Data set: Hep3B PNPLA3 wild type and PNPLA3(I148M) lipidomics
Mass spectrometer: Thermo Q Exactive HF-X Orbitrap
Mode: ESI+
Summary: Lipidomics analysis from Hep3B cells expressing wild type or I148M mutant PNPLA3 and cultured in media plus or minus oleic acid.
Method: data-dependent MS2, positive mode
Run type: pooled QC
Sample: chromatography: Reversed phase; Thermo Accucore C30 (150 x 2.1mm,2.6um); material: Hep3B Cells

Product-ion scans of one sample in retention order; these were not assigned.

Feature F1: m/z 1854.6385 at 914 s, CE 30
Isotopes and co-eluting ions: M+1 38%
	302.7969[999]
	339.2888[383]
	721.5189[340]
	302.7731[219]
	721.5984[154]
	1707.0317[136]
	295.1631[133]
	184.8752[131]
	228.2925[130]
	134.1015[128]
	450.8734[127]
	996.9580[125]
	203.0271[123]
	340.2908[122]

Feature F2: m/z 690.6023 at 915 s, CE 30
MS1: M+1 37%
	302.7858[999]
	189.0386[338]
	507.1334[309]
	160.8386[302]
	288.8232[302]
	82.1022[290]
	84.0297[274]
	289.0115[266]

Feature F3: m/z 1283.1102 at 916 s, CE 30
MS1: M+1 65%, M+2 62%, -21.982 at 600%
	302.7953[999]
	341.3043[399]
	705.0134[314]
	339.2892[283]
	966.1508[198]
	1046.8712[195]
	879.9577[191]
	95.0856[185]
	317.2604[171]
	442.6961[169]
	225.8972[168]

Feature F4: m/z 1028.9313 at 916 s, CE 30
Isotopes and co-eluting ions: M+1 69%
	384.3253[999]
	302.7909[467]
	401.3517[270]
	705.0341[196]
	665.5961[105]
	302.7710[89]
	302.8092[89]
	688.2131[86]
	507.4701[85]

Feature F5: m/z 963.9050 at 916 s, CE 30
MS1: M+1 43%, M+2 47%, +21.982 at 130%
	381.3833[999]
	302.7889[973]
	645.6282[615]
	711.1625[300]
	364.3560[179]
	717.9460[136]
	202.8234[130]
	824.6600[130]
	643.8817[128]
	297.1020[125]
	389.8958[117]
	637.3373[113]
	183.0714[108]

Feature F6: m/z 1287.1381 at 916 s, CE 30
	302.7970[999]
	430.3420[366]
	456.7067[339]
	537.8306[331]
	1083.6135[326]
	420.1789[322]
	314.0288[316]

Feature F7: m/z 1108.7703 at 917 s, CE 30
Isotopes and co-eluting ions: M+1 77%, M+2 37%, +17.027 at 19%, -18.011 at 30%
	264.2680[999]
	236.2367[317]
	250.2525[179]
	302.7828[129]
	282.2785[100]
	302.8026[98]
	589.5891[67]
	649.0151[61]
	339.2532[58]
	701.1301[57]
	219.9040[57]
	495.1084[55]
	255.1283[55]
	282.8808[53]

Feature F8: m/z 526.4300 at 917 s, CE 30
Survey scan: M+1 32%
	210.7767[999]
	210.7917[905]
	89.0600[645]
	133.0856[515]
	302.7873[493]
	210.8029[382]
	186.9451[234]
	210.8144[230]
	62.0833[221]
	350.2365[214]
	255.9969[180]
	87.9635[173]
	177.1116[172]
	392.3000[170]

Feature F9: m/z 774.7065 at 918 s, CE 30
	184.0731[999]
	74.0970[226]
	185.0764[117]
	302.8023[50]
	86.0968[42]
	384.3256[39]
	302.7806[38]
	710.4025[24]
	710.4669[21]
	124.9996[20]

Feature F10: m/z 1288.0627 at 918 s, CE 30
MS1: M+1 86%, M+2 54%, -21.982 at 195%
	667.5239[999]
	302.7832[371]
	643.5196[337]
	302.7992[254]
	166.7911[220]
	794.5276[211]
	556.0866[204]
	701.0894[196]
	163.2044[185]
	120.9248[184]
	311.2930[180]
	604.3965[172]
	174.2044[163]

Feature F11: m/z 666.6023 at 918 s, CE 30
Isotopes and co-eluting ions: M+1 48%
	302.8013[999]
	302.7811[798]
	382.3871[585]
	601.1370[493]
	341.4071[397]
	466.8544[391]
	101.0588[378]
	104.1367[336]
	91.1109[326]

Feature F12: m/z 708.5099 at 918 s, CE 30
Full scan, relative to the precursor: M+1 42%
	302.7896[999]
	551.3283[959]
	495.2647[835]
	680.9360[359]
	614.2286[350]
	399.2448[314]
	88.0759[313]
	651.1021[310]
	677.9311[300]
	566.1867[300]
	418.9698[296]
	203.8466[289]
	103.0030[273]
	70.0259[260]

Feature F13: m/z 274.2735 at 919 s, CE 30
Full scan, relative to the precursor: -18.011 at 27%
	274.2734[999]
	211.8181[187]
	211.8060[35]
	202.7797[23]
	60.8943[22]
	265.9995[22]
	118.0663[22]
	94.1023[21]

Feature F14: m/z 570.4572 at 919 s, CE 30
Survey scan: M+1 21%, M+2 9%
	89.0601[999]
	133.0855[859]
	302.7836[313]
	474.9734[204]
	535.3660[204]
	76.8734[184]
	185.0542[176]
	272.9069[175]
	405.8644[171]

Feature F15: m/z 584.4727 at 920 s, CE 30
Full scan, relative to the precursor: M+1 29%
	210.7522[999]
	302.7903[325]
	133.0856[298]
	89.0599[233]
	62.0874[145]
	177.9411[113]
	397.2109[110]
	423.0418[102]
	357.0597[100]
	149.9309[99]
	136.1604[96]
	191.0308[90]
	73.9439[83]

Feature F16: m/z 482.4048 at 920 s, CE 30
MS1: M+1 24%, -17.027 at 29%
	133.0858[999]
	211.0279[993]
	89.0600[907]
	211.0094[500]
	399.7357[314]
	145.1684[295]
	376.7502[292]
	187.7989[271]
	172.9206[270]
	246.2435[269]
	279.1571[266]
	244.0413[257]
	211.0482[251]
	226.9725[250]

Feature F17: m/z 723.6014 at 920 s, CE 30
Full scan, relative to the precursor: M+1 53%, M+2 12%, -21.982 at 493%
	723.6005[999]
	302.7921[195]
	495.2648[134]
	549.2776[51]
	696.8799[47]
	555.9041[47]
	319.0365[46]
	108.9665[46]
	286.7920[45]
	450.4111[45]
	208.8048[44]
	194.8066[44]
	330.0684[43]
	151.1485[43]

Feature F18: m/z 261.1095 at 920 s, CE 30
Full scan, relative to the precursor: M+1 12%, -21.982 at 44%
	261.1096[999]
	68.9945[216]
	71.0964[209]
	164.8212[183]

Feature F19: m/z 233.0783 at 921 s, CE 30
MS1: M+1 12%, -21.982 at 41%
	233.0783[999]
	90.9150[279]
	136.8611[239]
	61.9065[224]

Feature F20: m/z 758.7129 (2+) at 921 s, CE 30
	184.0731[999]
	299.0612[234]
	213.2679[233]
	384.3256[171]
	359.0270[123]
	414.3719[79]
	167.0556[74]
	386.3407[73]
	464.1952[73]
	468.2771[71]
	159.7947[70]
	239.0950[70]
	466.6316[66]
	1056.2511[65]

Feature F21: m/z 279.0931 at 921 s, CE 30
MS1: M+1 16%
	279.0928[999]
	149.0232[114]
	214.9335[96]
	276.9521[42]
	165.8470[39]
	225.8073[38]

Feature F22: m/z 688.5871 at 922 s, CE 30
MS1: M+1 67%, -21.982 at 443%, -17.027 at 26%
	302.7992[999]
	89.0600[625]
	302.7787[616]
	341.3033[580]
	601.3671[368]
	328.8659[363]
	203.9379[348]
	440.9651[347]
	549.1957[344]
	571.3178[333]
	54.8969[320]
	95.0856[315]
	248.9736[315]
	219.1041[309]

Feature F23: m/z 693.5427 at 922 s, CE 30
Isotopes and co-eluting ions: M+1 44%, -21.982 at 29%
	211.1477[999]
	211.1350[384]
	693.5380[247]
	302.8009[234]
	302.7851[213]
	367.0889[193]
	157.9470[162]
	270.8451[143]
	56.0370[142]
	494.2219[140]
	603.1055[140]
	367.3633[135]
	50.0116[135]
	49.9996[126]

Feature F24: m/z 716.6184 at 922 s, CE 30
	302.8010[999]
	302.7812[602]
	386.3412[532]
	89.0602[488]
	384.3252[462]
	288.6998[460]
	514.9178[421]
	189.1861[416]
	78.0951[410]
	198.2524[392]
	313.3640[385]
	183.9748[383]

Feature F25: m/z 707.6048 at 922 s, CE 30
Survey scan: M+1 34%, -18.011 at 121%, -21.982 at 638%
	707.6042[999]
	302.7967[167]
	184.0730[146]
	300.1388[140]
	510.2148[132]
	530.0549[113]
	73.0174[113]
	545.3408[111]
	104.9410[110]
	109.0104[108]

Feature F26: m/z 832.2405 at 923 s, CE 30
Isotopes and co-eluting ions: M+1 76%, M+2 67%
	302.7958[999]
	355.0688[965]
	184.0730[786]
	299.0618[766]
	239.0951[418]
	710.0881[363]
	359.0270[359]
	344.9770[356]
	625.7727[330]
	285.0090[320]
	818.7832[307]
	722.7802[287]
	155.0701[267]
	724.4583[255]

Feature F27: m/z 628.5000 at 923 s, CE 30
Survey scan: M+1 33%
	89.0601[999]
	302.7842[806]
	133.0858[684]
	302.8010[461]
	568.6107[453]
	264.2675[414]
	520.4360[405]
	398.2785[391]
	301.0028[384]
	280.7955[381]
	152.0530[368]
	238.8544[356]
	80.0453[343]
	146.9473[334]

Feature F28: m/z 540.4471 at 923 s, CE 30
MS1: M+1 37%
	302.7810[999]
	133.0857[949]
	302.8033[789]
	89.0601[590]
	282.0636[393]
	57.9429[366]
	325.1848[364]
	399.8364[361]
	150.9140[358]
	514.7337[338]
	498.9417[323]
	101.9351[289]
	62.0789[279]
	83.0801[275]

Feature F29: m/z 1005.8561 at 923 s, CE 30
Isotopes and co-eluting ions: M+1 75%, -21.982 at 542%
	1005.8542[999]
	705.5865[355]
	302.7922[110]
	484.3786[108]
	371.2039[104]
	780.9167[98]

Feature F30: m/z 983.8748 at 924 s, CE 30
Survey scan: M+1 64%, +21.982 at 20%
	384.3254[999]
	401.3519[293]
	355.2980[140]
	105.0699[80]
	302.8011[75]
	302.7813[63]
	367.2993[60]
	701.5847[40]
	131.0858[36]
	117.0697[36]
	207.1920[32]
	215.1786[32]
	192.1209[30]
	144.1521[29]

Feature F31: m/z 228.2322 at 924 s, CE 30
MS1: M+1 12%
	228.2319[999]
	149.0596[304]
	84.9599[82]
	52.0450[72]
	86.0886[61]
	200.7641[60]

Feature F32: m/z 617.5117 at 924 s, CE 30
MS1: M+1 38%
	129.1395[999]
	551.0472[972]
	579.7227[928]
	464.2122[917]
	440.0164[858]
	96.1179[840]
	114.9569[835]

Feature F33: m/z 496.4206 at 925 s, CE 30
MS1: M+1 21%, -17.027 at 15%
	89.0600[999]
	133.0857[881]
	164.0825[518]
	302.7894[500]
	225.9030[468]
	76.0416[386]

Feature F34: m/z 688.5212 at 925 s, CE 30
	89.0602[999]
	302.7841[943]
	302.8038[922]
	133.0858[667]
	79.8827[515]
	276.0911[501]
	451.5411[474]
	346.9216[452]
	246.0973[437]
	62.0704[433]
	376.7738[430]
	63.9768[428]
	82.9239[426]
	342.8712[425]

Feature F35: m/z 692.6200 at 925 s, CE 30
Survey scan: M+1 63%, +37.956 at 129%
	302.7869[999]
	600.4590[346]
	302.8052[325]
	91.0493[309]
	72.9887[305]
	55.9701[296]

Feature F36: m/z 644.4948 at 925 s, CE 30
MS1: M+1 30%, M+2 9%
	215.1001[999]
	89.0601[830]
	133.0859[774]
	518.8970[497]
	61.9883[441]
	510.9928[419]
	159.8826[401]
	417.9436[399]
	215.1111[394]
	103.9442[362]
	357.9090[332]

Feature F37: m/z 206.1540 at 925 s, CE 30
	206.1536[999]
	188.1072[75]
	164.0706[60]
	188.1644[50]
	164.9213[49]
	166.1605[47]

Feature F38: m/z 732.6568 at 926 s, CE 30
	184.0731[999]
	384.3250[172]
	302.7866[111]
	386.3380[75]
	572.5841[68]
	627.9746[61]
	401.3513[59]
	105.9523[59]
	169.8195[58]
	558.0994[57]
	236.0765[55]
	134.8654[55]
	273.6953[50]

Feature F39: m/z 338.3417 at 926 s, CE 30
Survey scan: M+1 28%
	302.7927[999]
	151.1691[367]
	98.0011[364]
	221.1512[361]
	196.8017[295]

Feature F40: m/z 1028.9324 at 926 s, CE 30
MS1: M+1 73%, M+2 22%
	384.3252[999]
	401.3517[394]
	302.7951[149]
	355.2998[61]
	1026.4858[49]
	385.3260[48]
	105.0701[47]
	701.0936[46]
	565.2554[43]
	584.8076[41]
	187.1473[38]
	606.6753[38]

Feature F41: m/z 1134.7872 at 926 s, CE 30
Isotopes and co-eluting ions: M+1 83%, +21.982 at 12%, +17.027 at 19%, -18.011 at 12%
	262.2525[999]
	215.2359[235]
	280.2627[194]
	215.2475[153]
	602.5115[95]
	264.2684[95]
	1092.9238[93]
	176.0009[91]
	415.6890[89]
	607.9704[81]
	357.9235[81]
	122.9456[79]
	407.3659[76]
	330.3117[75]

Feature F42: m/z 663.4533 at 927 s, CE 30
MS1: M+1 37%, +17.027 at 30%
	381.3834[999]
	495.2642[742]
	100.1122[366]
	302.7821[270]
	439.2019[246]
	302.8022[227]
	364.3558[172]
	195.1742[155]
	168.0201[144]
	70.0453[138]
	236.8856[136]
	244.1437[125]
	271.3184[116]
	112.8721[112]

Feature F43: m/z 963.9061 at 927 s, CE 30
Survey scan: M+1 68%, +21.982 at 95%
	381.3834[999]
	645.6272[529]
	364.3571[278]
	100.1123[275]
	302.7968[241]
	790.0714[149]
	74.9743[123]

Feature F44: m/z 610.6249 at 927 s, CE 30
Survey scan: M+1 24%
	355.0678[999]
	287.8787[886]
	428.0898[866]
	90.9790[843]
	201.1909[808]
	148.0356[780]
	163.1971[755]
	129.8845[735]
	87.8932[726]
	92.0577[722]
	170.1668[716]
	202.1241[677]
	189.9520[663]

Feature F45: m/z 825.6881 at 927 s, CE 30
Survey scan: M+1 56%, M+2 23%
	184.0732[999]
	302.7898[222]
	60.0814[59]
	473.4073[58]
	701.9873[58]
	214.9599[52]
	188.8297[51]
	750.2856[49]
	111.9293[49]
	119.9858[48]
	172.1866[47]

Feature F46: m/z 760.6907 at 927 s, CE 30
	184.0731[999]
	302.7899[61]
	384.3250[55]
	89.0602[27]
	86.0968[26]

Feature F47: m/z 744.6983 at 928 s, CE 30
	213.2151[999]
	386.3404[659]
	384.3253[594]
	62.0111[274]
	220.0137[237]
	556.7370[237]
	698.9619[229]
	302.7963[226]
	131.9883[224]
	440.4522[224]
	119.8628[221]
	198.9765[216]
	206.8013[206]
	278.7799[205]

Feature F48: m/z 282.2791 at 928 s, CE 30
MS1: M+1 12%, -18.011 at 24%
	282.2797[999]
	62.0792[179]
	65.0754[177]

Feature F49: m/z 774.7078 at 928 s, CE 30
	184.0732[999]
	74.0970[184]
	185.0768[92]
	213.9710[76]
	384.3261[35]
	302.7926[27]
	86.0968[25]
	424.1544[22]
	639.6351[22]
	395.2406[21]

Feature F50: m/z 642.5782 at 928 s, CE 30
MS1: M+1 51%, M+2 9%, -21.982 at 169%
	642.5777[999]
	302.7905[515]
	204.9274[136]
	483.3175[136]
	487.9890[132]
	107.9301[125]
	53.0262[125]
	549.3125[120]
	219.9768[119]
	121.1517[119]
	505.5742[117]
	107.0685[112]

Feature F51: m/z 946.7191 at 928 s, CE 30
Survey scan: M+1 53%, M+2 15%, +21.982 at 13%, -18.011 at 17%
	264.2678[999]
	282.2793[215]
	302.7887[193]
	581.7231[165]
	725.0535[147]
	312.9230[138]
	152.9200[132]
	163.8120[131]
	264.1322[126]
	372.9637[124]
	216.1788[124]
	132.9439[114]
	218.7752[113]

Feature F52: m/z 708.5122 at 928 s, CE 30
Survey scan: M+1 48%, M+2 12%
	495.2653[999]
	551.3298[676]
	302.7956[448]
	590.7679[173]
	598.4493[172]
	686.5476[150]
	181.8168[148]
	66.0998[148]
	62.0285[148]
	265.2468[147]
	73.1040[139]
	73.9040[129]

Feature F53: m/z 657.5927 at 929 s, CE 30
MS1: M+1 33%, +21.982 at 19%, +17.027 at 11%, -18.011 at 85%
	302.7854[999]
	358.3091[481]
	302.8065[320]
	384.3265[252]
	308.7878[192]
	606.7562[168]
	326.9719[165]
	175.1325[153]
	130.8767[148]
	94.1159[145]
	247.0176[141]
	360.7057[140]
	234.2649[140]

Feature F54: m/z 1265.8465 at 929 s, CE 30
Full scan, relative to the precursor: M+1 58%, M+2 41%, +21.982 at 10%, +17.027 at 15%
	264.2679[999]
	302.7895[121]
	252.2681[114]
	282.2780[101]
	274.0914[95]
	1115.1101[94]
	260.2094[90]
	1250.6207[84]
	382.9463[84]
	578.8173[84]
	304.9833[75]
	266.7074[74]
	667.3651[73]
	141.9081[73]

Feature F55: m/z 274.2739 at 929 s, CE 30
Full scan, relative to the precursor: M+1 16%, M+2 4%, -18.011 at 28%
	274.2736[999]
	211.8106[167]
	256.2638[38]
	233.0783[36]
	222.7563[27]
	177.1427[25]
	151.1494[25]
	62.0424[24]
	258.8212[24]
	79.9128[23]
	134.9505[23]
	56.9776[22]

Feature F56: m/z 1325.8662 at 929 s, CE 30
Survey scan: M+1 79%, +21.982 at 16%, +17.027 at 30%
	264.2681[999]
	302.7871[494]
	705.5245[205]
	302.8074[171]
	594.5150[128]
	204.0866[119]
	282.2791[107]
	252.2676[107]
	119.8347[100]
	253.7356[95]
	471.8973[89]
	336.9868[85]

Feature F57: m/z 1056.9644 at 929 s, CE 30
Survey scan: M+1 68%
	74.0969[999]
	384.3264[963]
	702.4480[465]
	881.0251[441]
	698.6623[406]
	148.0860[385]
	159.8138[375]
	130.0644[368]
	162.1990[355]
	144.8453[353]

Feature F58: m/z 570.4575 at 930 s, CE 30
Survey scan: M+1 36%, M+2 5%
	133.0857[999]
	89.0601[902]
	302.7991[458]
	302.7823[327]
	62.0877[318]
	171.1920[260]
	437.3812[237]
	82.8921[233]
	477.0068[221]
	137.8229[217]
	60.9167[207]
	59.0025[194]

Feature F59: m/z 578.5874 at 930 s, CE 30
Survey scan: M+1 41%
	266.2837[999]
	302.7910[298]
	560.5756[287]
	413.9590[196]
	437.1125[192]
	312.3269[186]
	322.0836[179]
	298.8243[178]
	92.8739[173]
	245.8752[169]
	123.1236[165]
	89.9447[151]

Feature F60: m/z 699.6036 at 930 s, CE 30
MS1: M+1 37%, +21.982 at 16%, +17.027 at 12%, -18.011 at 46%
	211.0348[999]
	302.7885[316]
	384.3261[310]
	211.0223[260]
	628.2825[184]
	690.4097[159]
	62.0708[149]
	450.9767[148]
	376.2313[146]
	358.4153[139]
	480.2390[138]
	164.9699[133]
	469.8460[129]
	269.7594[125]
